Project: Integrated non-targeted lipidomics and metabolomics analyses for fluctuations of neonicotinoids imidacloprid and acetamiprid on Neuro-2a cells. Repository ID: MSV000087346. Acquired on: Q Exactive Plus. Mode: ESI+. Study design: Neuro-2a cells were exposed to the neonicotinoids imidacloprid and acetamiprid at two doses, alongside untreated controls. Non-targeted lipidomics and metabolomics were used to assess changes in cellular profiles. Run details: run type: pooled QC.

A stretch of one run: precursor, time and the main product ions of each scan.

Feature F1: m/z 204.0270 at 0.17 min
strong (>30%): 149.024 181.011
medium (5-30%): 57.071 60.045 181.951 182.990
weak (<5%): 146.961 163.940 195.027 204.027

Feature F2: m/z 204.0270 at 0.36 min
strong (>30%): 149.024 181.011
medium (5-30%): 57.071 182.990
weak (<5%): 60.045 146.962 181.951 182.012 195.027 204.027

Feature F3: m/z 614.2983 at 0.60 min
strong (>30%): 80.949 196.865 198.862 254.824 256.821
medium (5-30%): 82.946 138.907 206.894 208.891 264.853

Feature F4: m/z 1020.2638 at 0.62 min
strong (>30%): 80.948 198.862 254.824 256.821 258.818 372.738 374.735 376.732 432.694 434.691

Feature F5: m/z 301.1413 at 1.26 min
strong (>30%): 276.899 301.141
medium (5-30%): 98.109 224.898 253.881 274.932 278.821 278.901 290.915
weak (<5%): 245.079

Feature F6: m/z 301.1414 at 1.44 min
strong (>30%): 276.899 301.141
medium (5-30%): 98.109 224.899 258.888 272.879 274.933 278.820 278.900
weak (<5%): 219.948

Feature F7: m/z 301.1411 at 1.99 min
strong (>30%): 276.899 278.820 301.140
medium (5-30%): 149.940 219.948 224.898 241.884 253.881 274.933 278.898

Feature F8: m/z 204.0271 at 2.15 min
strong (>30%): 149.023 181.011
medium (5-30%): 57.071 60.045 181.951 182.990
weak (<5%): 146.961 163.940 176.973 182.011

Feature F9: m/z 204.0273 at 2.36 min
strong (>30%): 149.024 181.011
medium (5-30%): 57.071 182.012 182.990 195.027 204.027
weak (<5%): 143.070 171.027 179.991

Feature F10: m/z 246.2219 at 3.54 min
strong (>30%): 185.154
medium (5-30%): 186.157 246.222
weak (<5%): 124.087

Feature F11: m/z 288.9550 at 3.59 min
strong (>30%): 63.000 64.998 98.985 125.000 160.977 162.974 224.966
medium (5-30%): 126.004 226.963 288.955

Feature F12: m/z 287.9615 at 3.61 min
strong (>30%): 63.000 64.998 98.985 125.000 160.977 162.974 224.966
medium (5-30%): 186.992 222.969 226.963
